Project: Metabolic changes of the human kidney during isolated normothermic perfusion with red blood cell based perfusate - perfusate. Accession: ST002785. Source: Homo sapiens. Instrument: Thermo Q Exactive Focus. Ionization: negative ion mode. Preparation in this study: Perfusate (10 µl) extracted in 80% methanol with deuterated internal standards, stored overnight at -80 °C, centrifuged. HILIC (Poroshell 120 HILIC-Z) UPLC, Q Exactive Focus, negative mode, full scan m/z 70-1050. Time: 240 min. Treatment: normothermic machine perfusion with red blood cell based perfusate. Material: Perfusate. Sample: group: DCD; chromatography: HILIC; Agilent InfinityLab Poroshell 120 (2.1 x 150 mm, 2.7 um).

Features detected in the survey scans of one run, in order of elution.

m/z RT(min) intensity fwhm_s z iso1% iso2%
227.071 23.64 3.7e4 3 - - -
136.040 23.64 2.8e4 3 - - -
219.175 23.64 1.9e5 31 1 16 -
201.906 23.64 1.2e5 4 - - -
135.895 23.64 1.1e5 13 - - -
109.041 23.64 9.8e4 16 - - -
117.004 23.64 9.7e4 20 - - -
87.045 23.64 8.8e4 13 - - -
101.061 23.64 8.0e4 15 - - -
83.025 23.64 7.9e4 12 - - -
138.013 23.64 7.6e4 19 - - -
197.061 23.64 6.1e4 3 - - -
132.900 23.64 5.7e4 13 - - -
357.937 23.64 5.1e4 15 1 16 -
289.087 23.64 4.6e4 3 - - -
152.035 23.64 4.4e4 17 - - -
106.041 23.64 4.1e4 12 - - -
123.989 23.64 4.0e4 5 - - -
101.981 23.64 3.9e4 15 - - -
381.113 23.64 3.8e4 3 1 29 -
138.019 23.64 3.5e4 7 - - -
137.892 23.64 3.4e4 12 - - -
339.927 23.64 2.9e4 19 - - -
157.087 23.64 2.9e4 5 - - -
85.999 23.65 1.6e5 3 - - -
257.939 23.65 8.9e4 4 - - -
434.052 23.65 4.9e4 4 - - -
247.990 23.65 3.8e4 7 - - -
259.936 23.65 3.4e4 4 - - -
124.984 23.67 2.4e5 3 - - -
162.913 23.67 1.5e5 4 1 10 -
284.958 23.67 1.1e5 3 - - -
243.899 23.67 9.5e4 4 - - -
244.897 23.67 7.2e4 3 - - -
115.921 23.67 7.1e4 3 - - -
159.919 23.67 7.0e4 3 - - -
281.983 23.67 6.4e4 3 - - -
245.895 23.67 3.7e4 4 - - -
163.912 23.67 3.6e4 4 - - -
166.014 23.67 3.4e4 3 - - -
177.908 23.67 3.0e4 3 - - -
248.893 23.82 5.5e4 2 - - -
248.973 23.83 1.4e5 3 - - -
212.075 23.84 2.2e5 3 1 11 4
255.233 23.84 1.2e5 3 1 18 2
283.264 23.84 7.0e4 3 1 18 2
349.074 23.84 5.9e4 4 1 9 9
346.099 23.84 4.5e4 3 1 14 7
146.966 23.84 4.0e4 3 - - -
243.899 23.95 2.7e5 2 - - -
248.973 23.95 1.1e5 2 - - -
245.895 23.95 1.0e5 2 1 4 12
155.002 23.95 8.6e4 2 - - -
244.897 23.95 6.9e4 2 1 5 5
243.899 23.99 2.3e5 2 - - -
248.973 23.99 1.8e5 2 1 2 -
245.895 23.99 8.9e4 2 - - -
244.897 23.99 6.6e4 2 - - -
133.066 23.99 3.3e4 4 - - -
212.075 24.12 1.4e5 2 1 10 4
245.894 24.12 1.3e5 2 - - -
244.897 24.12 9.4e4 2 - - -
155.002 24.12 7.9e4 2 - - -
255.233 24.12 4.5e4 2 1 21 -
349.073 24.12 4.1e4 2 1 8 7
146.966 24.12 3.7e4 2 - - -
283.264 24.12 3.0e4 2 1 19 -
248.973 24.26 2.6e5 2 - - -
243.899 24.26 2.6e5 2 - - -
212.075 24.26 1.2e5 2 1 9 4
245.894 24.26 9.9e4 2 - - -
244.897 24.26 7.5e4 2 - - -
155.002 24.26 5.8e4 2 - - -
255.233 24.26 3.5e4 2 1 16 -
146.966 24.26 3.1e4 2 - - -
349.073 24.26 3.1e4 2 1 7 -
212.075 24.41 1.9e5 2 1 9 3
245.894 24.41 1.7e5 2 - - -
244.897 24.41 1.3e5 2 - - -
349.073 24.41 7.1e4 2 - - -
255.233 24.41 6.3e4 2 1 15 -
283.264 24.41 4.0e4 2 - - -
346.099 24.41 3.0e4 2 - - -
212.075 24.63 6.8e4 3 1 8 4
243.899 24.63 6.2e4 3 - - -
248.973 24.63 4.5e4 3 - - -
